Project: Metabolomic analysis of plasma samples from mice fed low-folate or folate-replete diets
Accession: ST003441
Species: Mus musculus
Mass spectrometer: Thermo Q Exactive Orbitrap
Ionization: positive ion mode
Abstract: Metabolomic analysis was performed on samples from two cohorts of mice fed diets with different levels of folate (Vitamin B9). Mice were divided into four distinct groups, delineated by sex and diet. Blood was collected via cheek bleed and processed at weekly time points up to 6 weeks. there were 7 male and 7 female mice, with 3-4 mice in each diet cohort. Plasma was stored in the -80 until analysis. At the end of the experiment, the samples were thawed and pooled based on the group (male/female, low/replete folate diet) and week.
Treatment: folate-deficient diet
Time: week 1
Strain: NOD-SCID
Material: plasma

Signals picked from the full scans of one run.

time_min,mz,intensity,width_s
18.55,266.152,8.9e4,40
18.55,504.734,7.3e4,16
18.59,290.269,1.1e5,115
18.61,616.705,8.7e4,25
18.61,632.679,7.5e4,19
18.61,542.690,7.0e4,16
18.63,219.174,8.3e4,110
18.63,550.735,7.6e4,24
18.67,421.173,3.3e5,58
18.67,277.095,9.4e4,29
18.67,350.848,7.0e4,18
18.75,126.103,2.3e5,272
18.84,149.060,8.5e4,108
18.86,212.179,7.6e4,11
18.90,250.892,4.7e5,34
18.92,212.087,1.6e5,28
18.92,218.896,8.0e4,43
18.94,112.087,6.3e5,67
18.94,212.106,2.1e5,23
18.94,205.086,1.1e5,109
18.94,113.071,9.9e4,108
18.94,212.082,8.6e4,16
18.94,190.050,7.7e4,89
19.02,138.055,9.4e4,104
19.02,185.127,7.5e4,83
19.04,212.084,2.3e5,36
19.04,209.069,9.8e4,77
19.04,212.179,9.5e4,10
19.04,217.107,8.7e4,105
19.06,461.139,7.0e4,46
19.08,181.939,7.7e4,43
19.10,226.180,8.1e4,77
19.14,84.044,9.4e4,110
19.20,234.918,3.5e5,74
19.20,233.915,2.0e5,90
19.20,130.159,8.6e4,107
19.20,144.066,8.3e4,89
19.26,673.229,9.6e4,105
19.26,208.191,9.6e4,109
19.28,175.119,4.1e5,80
19.28,212.016,1.1e5,6
19.28,136.076,7.5e4,89
19.30,123.964,1.2e5,115
19.30,74.096,1.1e5,95
19.30,164.930,1.0e5,64
19.30,166.975,9.3e4,58
19.32,88.076,6.7e5,283
19.32,212.103,2.7e5,61
19.32,139.050,1.3e5,87
19.32,331.002,7.4e4,103
19.34,172.133,7.2e5,111
19.36,202.180,2.0e5,116
19.36,154.044,1.1e5,107
19.36,422.866,7.4e4,52
19.38,276.196,3.0e5,91
19.38,400.244,1.5e5,83
19.38,212.013,1.3e5,18
19.38,226.937,7.1e4,63
19.42,213.094,1.9e5,58
19.42,257.149,1.2e5,90
19.44,186.124,1.3e5,119
19.44,136.950,7.4e4,52
19.48,95.060,1.0e6,67
19.48,168.069,5.0e5,45
19.48,228.196,2.3e5,108
19.48,150.027,1.5e5,117
19.48,212.174,1.1e5,18
19.48,268.893,8.8e4,72
19.48,142.086,7.0e4,87
19.50,202.922,1.6e5,66
19.50,199.169,8.2e4,104
19.52,327.008,2.2e5,126
19.54,152.128,3.0e5,257
19.54,279.159,2.5e5,500
19.54,329.005,2.0e5,126
19.54,212.033,1.8e5,62
19.54,212.109,1.2e5,73
19.54,378.874,8.2e4,68
19.54,212.078,7.6e4,34
19.56,186.944,1.4e5,63
19.56,212.014,1.4e5,12
19.56,208.155,8.8e4,83
19.58,152.047,3.0e5,108
19.58,405.199,2.8e5,60
19.58,193.134,1.0e5,90
19.58,461.139,7.4e4,19
19.60,296.926,1.6e5,63
19.60,86.060,1.1e5,98
19.60,125.107,8.0e4,105
19.60,296.051,7.1e4,67
19.63,212.127,7.5e4,43
19.65,168.138,1.7e5,116
19.65,109.101,1.7e5,83
19.65,212.178,1.4e5,18
19.65,173.117,9.2e4,95
19.65,173.137,7.9e4,87
19.67,239.139,4.6e5,83
19.67,156.077,2.8e5,80
19.67,212.087,2.7e5,43
19.67,241.155,1.4e5,81
19.67,261.121,9.4e4,57
19.67,145.986,8.4e4,112
19.73,212.081,1.4e5,19
19.75,112.087,7.1e5,53
19.75,213.094,1.9e5,10
19.75,235.913,1.7e5,95
19.77,104.071,3.1e5,79
19.77,406.203,8.0e4,57
19.79,74.060,1.1e5,110
19.81,273.960,9.4e4,52
19.83,214.099,3.7e5,77
19.83,374.903,3.0e5,51
19.83,212.015,1.5e5,17
19.83,352.921,1.4e5,39
19.83,313.176,1.2e5,79
19.83,162.929,1.0e5,58
19.85,89.060,9.3e5,108
19.85,194.085,3.6e5,81
19.85,236.073,3.2e5,47
19.85,103.955,1.4e5,117
19.85,274.932,9.6e4,38
19.87,274.944,1.5e5,45
19.89,197.017,1.0e5,66
19.91,90.091,3.4e5,121
19.91,194.118,2.4e5,99
19.91,119.040,9.9e4,53
19.91,128.071,9.0e4,112
19.91,119.090,7.2e4,101
19.93,215.094,1.7e5,73
19.93,173.154,1.6e5,119
19.93,172.116,1.2e5,81
19.93,438.841,1.2e5,49
19.93,120.024,1.1e5,55
19.93,375.937,1.1e5,47
19.93,192.131,8.6e4,108
19.93,96.957,7.5e4,49
19.93,304.899,7.2e4,46
19.95,123.040,1.8e5,75
19.95,365.207,1.5e5,79
19.95,311.945,1.2e5,33
19.95,116.071,1.1e5,89
19.95,165.088,8.2e4,70
19.95,371.101,7.4e4,39
19.97,383.217,2.7e5,90
19.97,193.095,1.8e5,38
19.97,351.937,1.7e5,40
19.97,452.881,1.3e5,36
19.99,143.040,2.6e5,81
19.99,155.107,2.5e5,116
19.99,233.968,1.4e5,35
22.67,1015.323,9.6e4,2
26.94,1089.655,7.4e4,1
26.95,1089.406,7.4e4,2
26.98,1089.788,7.4e4,1
27.02,1078.719,7.7e4,2
27.08,1094.510,7.5e4,2
27.09,1089.284,7.1e4,4
27.12,1079.073,7.7e4,3
27.12,1015.485,7.5e4,3
27.17,1090.336,1.1e5,2
27.18,1091.285,9.0e4,2
27.19,1076.120,9.3e4,3
27.20,1079.748,8.1e4,2
27.21,1089.408,1.2e5,5
27.24,1067.503,7.9e4,2
27.25,1080.018,7.3e4,2
27.25,1091.533,1.1e5,2
27.28,1045.638,8.0e4,2
27.30,1092.035,8.5e4,6
27.30,1064.392,8.5e4,2
27.31,1095.891,7.4e4,2
27.31,1097.435,7.1e4,1
27.31,1094.285,7.3e4,1
27.32,1086.503,7.6e4,1
27.34,1043.509,7.8e4,2
27.36,1078.203,7.2e4,1
27.37,1065.298,8.7e4,2
27.38,1092.284,9.7e4,2
27.39,1062.064,1.2e5,1
27.40,1089.657,1.8e5,2
27.40,1080.255,7.2e4,2
27.41,1015.486,7.7e4,2
27.44,1094.406,8.3e4,3
27.45,1096.398,8.3e4,2
27.45,1015.987,9.8e4,1
27.45,1074.940,8.4e4,2
27.45,1080.662,8.2e4,3
27.46,1083.557,7.7e4,2
27.46,1065.989,7.3e4,3
27.47,1043.391,8.6e4,3
27.47,1078.822,7.5e4,3
27.48,1091.660,2.9e5,5
27.48,1066.276,9.8e4,3
27.48,1078.750,8.0e4,4
27.48,1069.693,7.2e4,4
27.48,1092.405,7.2e4,2
27.48,1089.407,3.2e5,8
27.48,1067.423,8.9e4,3
27.49,1082.775,1.5e5,2
27.49,1015.818,9.1e4,6
27.49,1085.874,9.5e4,2
27.49,1096.778,7.3e4,3
27.49,1091.784,2.7e5,6
27.49,1089.531,2.4e5,6
27.49,1089.280,1.8e5,6
27.49,1073.637,7.9e4,2
27.50,1073.611,9.1e4,4
27.50,1092.653,8.6e4,4
27.50,1083.619,7.9e4,2
27.50,1080.975,1.0e5,2
27.50,1085.545,7.9e4,1
27.51,1091.535,2.5e5,7
27.51,1090.033,1.9e5,3
27.51,1091.412,1.8e5,5
27.51,1089.155,1.6e5,11
27.51,1090.279,9.9e4,8
27.51,1058.468,8.4e4,2
27.51,1073.547,8.2e4,2
27.51,1068.071,8.2e4,2
27.51,1068.454,7.9e4,2
27.52,1015.652,9.3e4,6
27.52,1079.783,8.8e4,2
27.52,1054.975,8.1e4,3
27.52,1066.190,7.5e4,3
27.52,1089.908,1.5e5,5
27.52,1063.258,8.1e4,3
27.53,1059.146,9.5e4,3
27.53,1092.157,2.6e5,1
27.53,1089.655,2.5e5,8
27.53,1092.033,2.5e5,6
27.53,1074.908,1.3e5,3
27.53,1034.986,1.1e5,2
27.53,1050.067,9.4e4,3
27.53,1091.908,2.5e5,5
27.53,1076.391,1.5e5,2
27.53,1094.902,8.9e4,2
27.53,1073.405,7.8e4,2
27.53,1043.018,7.2e4,2
27.53,1095.657,7.2e4,2
27.54,1019.284,1.5e5,2
27.54,1095.026,1.1e5,4
27.54,1077.080,8.2e4,2
27.54,1072.551,7.2e4,2
27.54,1088.075,9.9e4,2
27.54,1076.015,8.8e4,3
27.54,1082.161,7.8e4,2
27.54,1037.085,7.5e4,2
27.55,1089.027,1.4e5,4
27.55,1035.306,1.2e5,1
27.55,1094.659,1.2e5,3
27.55,1041.336,1.0e5,3
27.55,1075.095,9.6e4,3
27.55,1081.512,8.9e4,3
27.55,1090.158,8.8e4,6
27.55,1077.914,8.5e4,2
27.55,1077.267,8.1e4,2
27.55,1064.046,7.4e4,3
27.55,1074.307,7.2e4,2
27.55,1095.288,1.5e5,1
27.55,1045.876,1.1e5,2
27.55,1094.037,9.7e4,8
27.55,1034.310,7.8e4,2
27.55,1046.063,7.7e4,3
27.56,1091.283,1.6e5,11
27.56,1041.737,8.3e4,3
27.56,1091.157,1.0e5,3
27.56,1073.152,9.4e4,2
27.56,1024.072,8.8e4,3
27.57,1089.906,1.5e5,5
27.57,1051.663,9.3e4,2
27.57,1048.282,7.8e4,2
27.57,1064.703,7.3e4,2
27.57,1043.403,1.0e5,2
27.57,1014.098,9.8e4,3
27.57,1094.272,9.9e4,1
27.57,1035.167,8.7e4,3
27.58,1080.881,1.2e5,2
27.58,1095.327,1.4e5,2
27.58,1041.823,9.3e4,5
27.58,1069.771,8.1e4,2
27.58,1093.078,7.5e4,2
27.59,1073.276,1.9e5,2
27.59,1092.400,1.2e5,6
27.59,1044.101,9.3e4,2
27.59,1032.977,8.5e4,2
27.59,1046.081,7.5e4,5
27.59,1072.474,7.4e4,4
27.59,1077.780,1.2e5,2
27.59,1095.638,1.1e5,2
27.59,1035.055,1.0e5,2
27.59,1070.956,9.4e4,2
27.59,1042.354,9.4e4,2
27.60,1063.359,9.9e4,2
27.60,1009.456,9.1e4,2
27.60,1061.687,1.5e5,2
27.60,1079.868,1.2e5,2
27.60,1035.229,1.1e5,3
27.60,1062.480,1.1e5,1
27.60,1074.279,1.0e5,2
27.60,1082.595,1.0e5,2
27.60,1035.124,8.3e4,2
27.61,1075.009,1.3e5,3
27.61,1071.914,1.1e5,3
27.61,1092.534,1.1e5,5
27.61,1071.762,8.2e4,2
27.61,1056.674,7.8e4,4
27.61,1094.902,7.1e4,3
27.61,1092.282,2.3e5,3
27.61,1015.318,1.4e5,3
27.61,1059.374,7.1e4,3
27.62,1047.945,7.7e4,2
27.62,1096.555,7.6e4,2
27.62,1042.344,7.5e4,2
27.62,1020.786,1.3e5,2
27.62,1074.454,1.3e5,2
27.62,1068.240,9.6e4,2
27.62,1066.408,9.5e4,2
27.63,1089.279,1.7e5,5
27.63,1043.613,8.2e4,3
27.63,1075.064,8.4e4,3
27.63,1023.381,7.3e4,2
27.63,1076.634,7.2e4,3
27.63,1079.641,7.2e4,3
27.63,1041.947,7.2e4,2
27.64,1052.630,8.2e4,2
27.64,1092.655,1.1e5,2
27.64,1051.543,9.3e4,2
27.64,1019.284,9.1e4,3
27.65,1061.628,7.2e4,3
27.65,1041.511,7.1e4,2
27.65,1003.724,7.1e4,2
27.65,1042.080,1.0e5,2
27.65,1090.157,7.2e4,2
27.66,1078.009,9.2e4,2
27.66,1074.398,7.7e4,4
27.66,1082.991,7.1e4,2
27.66,1049.735,8.1e4,3
27.66,1072.572,7.3e4,2
27.67,1083.721,7.2e4,3
27.67,1046.615,7.0e4,2
27.68,1097.645,7.1e4,2
27.68,1041.821,8.6e4,1
27.69,1083.220,7.1e4,2
27.69,1066.890,9.6e4,2
27.70,1089.910,1.1e5,6
27.71,1091.156,7.8e4,3
27.75,1034.940,7.6e4,1
27.76,1089.280,1.1e5,3
27.77,1089.534,8.6e4,3
27.81,1075.053,7.3e4,1
27.83,1091.785,1.1e5,2
